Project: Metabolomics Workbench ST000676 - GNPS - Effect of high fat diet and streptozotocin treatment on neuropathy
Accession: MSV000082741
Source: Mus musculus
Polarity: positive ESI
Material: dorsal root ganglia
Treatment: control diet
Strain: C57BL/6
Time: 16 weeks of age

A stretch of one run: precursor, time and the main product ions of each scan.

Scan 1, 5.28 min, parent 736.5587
MZ           Rel. Int.
-------------------------
184.073      20
678.505      100
736.562      29

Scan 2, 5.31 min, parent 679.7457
MZ           Rel. Int.
-------------------------
184.072      43
185.075      8
312.360      9
340.357      100
368.390      9

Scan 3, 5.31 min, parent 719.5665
MZ           Rel. Int.
-------------------------
184.072      15
282.276      3
282.300      1
283.279      4
312.370      1
313.369      2
339.291      1
340.281      2
340.391      3
380.389      2
441.301      3
497.268      1
578.515      1
604.541      2
604.569      1
701.535      3
702.513      1
702.544      2
719.570      100

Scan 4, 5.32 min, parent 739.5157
MZ           Rel. Int.
-------------------------
184.073      1
312.367      2
313.352      1
413.278      1
549.490      3
550.488      22
556.492      1
556.522      3
624.509      2
680.436      17
680.516      1
681.477      1
681.515      2
704.583      1
722.510      6
722.560      1
722.588      1
739.510      100

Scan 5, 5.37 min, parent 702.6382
MZ           Rel. Int.
-------------------------
184.073      35
185.075      5
312.362      100

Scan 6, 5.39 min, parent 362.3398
MZ           Rel. Int.
-------------------------
83.058       1
97.104       2
123.114      2
139.115      2
199.134      7
253.223      5
277.214      3
295.228      1
309.235      8
309.251      7
327.247      11
327.272      3
345.210      2
345.251      2
345.263      12
345.302      6
362.340      100

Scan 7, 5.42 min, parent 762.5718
MZ           Rel. Int.
-------------------------
184.071      12
575.506      2
576.515      3
577.511      17
704.521      100
762.565      54

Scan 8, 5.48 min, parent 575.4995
MZ           Rel. Int.
-------------------------
129.104      1
129.112      1
149.023      9
150.020      2
150.030      1
205.087      8
206.088      3
279.155      11
279.176      2
280.160      11
280.181      1
297.340      1
573.691      1
575.501      100

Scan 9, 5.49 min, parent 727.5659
MZ           Rel. Int.
-------------------------
146.981      2
184.072      23
306.284      3
307.287      4
308.289      6
309.301      6
312.359      4
449.352      7
522.461      5
522.489      2
543.427      2
544.441      19
668.433      42
709.559      2
727.573      100

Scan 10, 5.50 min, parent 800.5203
MZ           Rel. Int.
-------------------------
184.075      1
354.369      6
354.388      2
354.396      1
363.300      1
368.338      1
391.283      3
410.431      3
429.379      1
447.333      3
595.452      1
601.510      7
615.518      1
617.435      3
617.458      7
741.450      11
741.495      2
741.515      2
782.666      3
783.521      1
800.527      100

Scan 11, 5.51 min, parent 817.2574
MZ           Rel. Int.
-------------------------
59.066       7
184.082      6
312.362      3
339.281      14
340.297      11
601.527      5
626.521      17
627.543      3
628.509      9
632.568      18
636.596      15
637.593      5
655.453      3
730.523      14
730.568      4
757.441      4
758.453      3
759.592      10
782.547      12
800.540      3
814.995      4
817.252      100

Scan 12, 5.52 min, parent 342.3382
MZ           Rel. Int.
-------------------------
58.067       9
282.314      96
301.140      62
342.333      100

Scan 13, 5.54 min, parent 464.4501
MZ           Rel. Int.
-------------------------
71.087       6
74.099       31
85.102       11
111.089      25
121.099      6
141.159      8
149.023      38
165.089      6
252.271      9
264.269      37
282.283      6
408.367      5
417.318      10
417.333      10
429.371      35
429.409      10
431.088      9
446.425      27
447.325      20
447.346      75
447.408      15
464.446      100

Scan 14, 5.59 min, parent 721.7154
MZ           Rel. Int.
-------------------------
184.073      59
185.076      11
186.076      7
282.317      6
326.343      6
354.370      26
368.349      100
368.423      17
382.403      7
721.719      11

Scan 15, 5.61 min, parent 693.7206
MZ           Rel. Int.
-------------------------
184.073      51
185.076      9
340.389      2
354.373      100
368.357      3
413.263      2
578.522      3
693.720      22

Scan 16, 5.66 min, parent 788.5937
MZ           Rel. Int.
-------------------------
184.072      14
601.517      3
602.517      4
603.525      39
730.535      100

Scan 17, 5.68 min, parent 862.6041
MZ           Rel. Int.
-------------------------
184.072      4
339.287      3
585.527      3
677.548      100
804.552      42

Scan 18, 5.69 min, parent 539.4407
MZ           Rel. Int.
-------------------------
59.064       33
88.113       5
261.122      6
281.052      3
283.054      12
298.344      3
298.356      6
299.361      6
452.430      22
481.271      11
521.528      24
522.399      24
522.484      16
539.445      100

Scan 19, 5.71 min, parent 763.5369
MZ           Rel. Int.
-------------------------
577.514      5
578.520      72
621.499      9
622.490      100

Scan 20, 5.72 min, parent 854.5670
MZ           Rel. Int.
-------------------------
184.073      13
577.517      19
795.476      1
837.543      3
854.567      100

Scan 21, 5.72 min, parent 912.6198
MZ           Rel. Int.
-------------------------
184.072      9
652.535      4
727.547      8
727.579      5
852.564      3
854.563      100

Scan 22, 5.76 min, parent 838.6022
MZ           Rel. Int.
-------------------------
184.073      8
578.523      2
652.529      3
653.541      24
697.510      14
778.515      2
780.548      100

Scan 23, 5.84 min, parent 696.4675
MZ           Rel. Int.
-------------------------
298.348      14
309.241      25
311.260      15
386.248      7
388.260      16
493.235      2
495.277      2
511.260      9
549.301      3
551.331      3
555.469      15
567.323      14
567.347      3
581.537      15
605.371      6
623.384      18
661.435      38
679.447      100

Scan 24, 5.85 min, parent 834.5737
MZ           Rel. Int.
-------------------------
184.073      9
262.253      2
556.547      1
574.554      4
604.535      1
649.518      29
689.490      1
703.573      5
736.605      14
754.610      4
776.569      1
816.568      1
834.582      100

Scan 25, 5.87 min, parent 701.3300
MZ           Rel. Int.
-------------------------
184.074      19
521.498      5
539.519      2
539.541      3
575.501      100
603.519      3
603.541      4
683.550      2

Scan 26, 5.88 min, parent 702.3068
MZ           Rel. Int.
-------------------------
184.074      90
185.072      6
280.262      65
282.278      47
298.347      3
308.298      31
312.346      4
312.364      12
313.279      4
314.271      2
339.286      6
355.074      5
446.304      12
539.523      7
575.495      10
575.521      11
576.504      100
576.566      2
604.519      3
684.542      7
685.531      11
685.582      4

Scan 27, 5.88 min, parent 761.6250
MZ           Rel. Int.
-------------------------
184.073      29
576.504      8
577.516      3
620.532      10
703.571      100

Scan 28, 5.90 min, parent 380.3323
MZ           Rel. Int.
-------------------------
60.084       3
102.088      2
102.130      83
149.025      9
157.104      2
172.114      3
196.105      2
201.036      2
205.087      4
233.083      2
251.055      2
284.324      3
362.371      8
380.332      100

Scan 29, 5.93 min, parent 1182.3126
MZ           Rel. Int.
-------------------------
184.070      3
603.539      100
604.505      7
706.543      12
788.515      55
788.549      88
788.596      5
812.516      3
813.505      5

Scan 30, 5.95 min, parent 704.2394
MZ           Rel. Int.
-------------------------
125.000      3
184.073      100
185.076      13
686.570      3

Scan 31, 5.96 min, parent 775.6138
MZ           Rel. Int.
-------------------------
184.073      4
313.273      5
314.276      4
339.292      7
340.291      5
386.277      2
445.273      4
446.276      4
578.522      16
589.516      4
590.523      33
596.532      6
603.534      100
649.514      5

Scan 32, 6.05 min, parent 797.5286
MZ           Rel. Int.
-------------------------
184.073      44
195.005      100
389.305      13
612.540      93
625.523      41

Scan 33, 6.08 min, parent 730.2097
MZ           Rel. Int.
-------------------------
184.073      100
185.076      6
589.533      2
727.567      2

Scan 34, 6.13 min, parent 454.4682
MZ           Rel. Int.
-------------------------
59.063       12
282.277      17
282.316      2
301.144      4
312.335      3
313.279      4
324.332      3
395.397      3
396.421      31
405.378      4
413.266      100
419.416      5
436.449      4
437.404      4
437.428      6
437.455      8
454.466      76

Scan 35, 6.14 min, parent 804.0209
MZ           Rel. Int.
-------------------------
184.073      43
413.265      58
413.301      11
414.262      12
604.528      36
604.558      21
605.546      28
605.610      14
617.533      18
618.553      100
619.535      17
621.485      45
623.604      7
641.612      9
732.547      8
745.467      16
745.516      24
761.805      11
762.866      8
782.559      8
783.589      11
784.574      19

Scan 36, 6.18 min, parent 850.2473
MZ           Rel. Int.
-------------------------
184.074      7
266.996      5
281.050      9
341.020      12
355.068      34
371.100      27
415.032      4
429.087      12
445.123      16
503.090      3
503.107      4
519.140      4
623.501      18
665.550      27
732.562      8
763.460      6
790.475      3
792.560      7
792.595      4
804.536      5
815.200      4
850.252      100

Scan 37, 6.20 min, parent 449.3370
MZ           Rel. Int.
-------------------------
59.063       45
140.149      2
449.337      100

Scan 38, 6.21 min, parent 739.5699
MZ           Rel. Int.
-------------------------
265.268      1
556.503      12
598.478      2
599.495      1
680.497      18
737.150      1
739.565      100

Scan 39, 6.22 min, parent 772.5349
MZ           Rel. Int.
-------------------------
265.255      1
290.281      1
336.290      5
339.289      30
385.273      24
388.259      11
434.264      3
506.285      1
508.288      2
587.538      3
631.508      8
754.521      2
772.534      100

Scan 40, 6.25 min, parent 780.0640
MZ           Rel. Int.
-------------------------
184.073      45
185.080      9
186.080      4
575.499      25
575.531      5
594.549      7
595.551      5
597.481      77
624.515      6
721.474      100
721.527      11
721.556      8
758.560      55
758.586      16
758.612      5
759.567      71
759.594      30
759.621      5
760.562      26
760.588      27
778.071      4
780.055      12

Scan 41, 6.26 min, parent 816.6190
MZ           Rel. Int.
-------------------------
184.073      12
631.557      8
758.568      100
816.618      24

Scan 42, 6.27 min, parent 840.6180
MZ           Rel. Int.
-------------------------
184.073      3
563.538      3
581.549      3
655.565      14
699.533      100
760.628      3
782.568      29

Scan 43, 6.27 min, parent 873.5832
MZ           Rel. Int.
-------------------------
184.074      8
339.293      5
605.538      7
613.554      100
688.604      3
688.629      6
699.528      6
699.550      2
758.567      49
758.608      3
873.576      36

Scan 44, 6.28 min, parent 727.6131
MZ           Rel. Int.
-------------------------
262.252      20
263.255      13
280.267      2
528.509      2
529.514      11
546.523      7
547.525      37
565.535      6
709.578      100

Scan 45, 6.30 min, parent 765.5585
MZ           Rel. Int.
-------------------------
623.502      10
624.505      100

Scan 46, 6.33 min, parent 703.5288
MZ           Rel. Int.
-------------------------
184.073      40
256.258      3
266.282      3
284.297      4
285.298      4
302.305      3
505.519      3
522.517      13
523.522      79
540.533      17
541.532      100
577.516      24
685.574      2

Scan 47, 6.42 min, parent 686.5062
MZ           Rel. Int.
-------------------------
149.022      2
185.080      2
279.144      2
285.239      2
297.244      9
299.258      8
311.258      13
325.271      2
376.265      5
388.269      2
390.268      4
391.282      5
413.288      6
422.264      3
427.299      2
441.320      8
523.470      24
537.467      3
537.520      2
545.487      9
668.507      2
686.509      100

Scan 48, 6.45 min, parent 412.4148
MZ           Rel. Int.
-------------------------
58.069       1
59.051       2
59.064       1
71.055       1
72.087       1
84.085       1
114.097      1
142.120      1
308.335      2
310.339      4
310.353      9
324.327      13
326.345      2
336.365      2
341.346      4
354.377      9
356.359      1
367.362      1
394.405      11
395.385      2
395.403      8
412.420      100

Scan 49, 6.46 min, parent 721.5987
MZ           Rel. Int.
-------------------------
184.074      19
185.077      7
186.079      4
285.243      32
286.247      24
313.275      32
314.278      32
523.473      23
524.477      100
541.482      7
542.485      31
704.541      4

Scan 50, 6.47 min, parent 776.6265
MZ           Rel. Int.
-------------------------
184.073      19
591.535      28
635.534      5
718.573      100

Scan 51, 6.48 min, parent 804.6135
MZ           Rel. Int.
-------------------------
184.074      18
605.548      100
619.561      4
621.480      4
746.566      88
761.453      3

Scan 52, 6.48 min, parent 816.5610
MZ           Rel. Int.
-------------------------
184.074      5
631.566      83
675.534      62
758.568      4
816.569      100

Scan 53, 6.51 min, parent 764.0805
MZ           Rel. Int.
-------------------------
184.074      15
340.395      7
424.453      6
578.521      4
579.509      3
579.541      7
623.499      100
706.539      3
721.493      5

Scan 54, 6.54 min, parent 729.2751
MZ           Rel. Int.
-------------------------
184.074      31
253.268      12
254.282      6
264.263      24
265.270      16
266.276      13
285.300      11
302.296      4
339.293      11
340.291      6
391.274      12
535.506      5
547.529      23
547.783      7
548.533      55
549.485      16
549.527      25
549.540      69
566.547      34
567.511      6
567.547      100
588.561      6

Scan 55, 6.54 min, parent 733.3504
MZ           Rel. Int.
-------------------------
125.000      3
184.073      100
185.076      32
186.077      13
715.601      5
731.269      2

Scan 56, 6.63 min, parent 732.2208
MZ           Rel. Int.
-------------------------
124.999      2
184.074      100
185.077      9
590.522      8
591.525      10

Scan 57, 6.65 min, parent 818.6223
MZ           Rel. Int.
-------------------------
184.074      15
633.570      5
677.544      5
760.583      100
818.611      51

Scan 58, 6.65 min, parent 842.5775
MZ           Rel. Int.
-------------------------
657.577      75
701.548      48
842.575      100

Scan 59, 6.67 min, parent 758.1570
MZ           Rel. Int.
-------------------------
125.001      4
184.073      100
185.076      8
617.552      2

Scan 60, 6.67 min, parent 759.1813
MZ           Rel. Int.
-------------------------
125.002      3
184.074      100
185.077      18
605.553      3
734.580      5
735.559      2
740.607      3
741.595      4
756.545      6
756.590      5
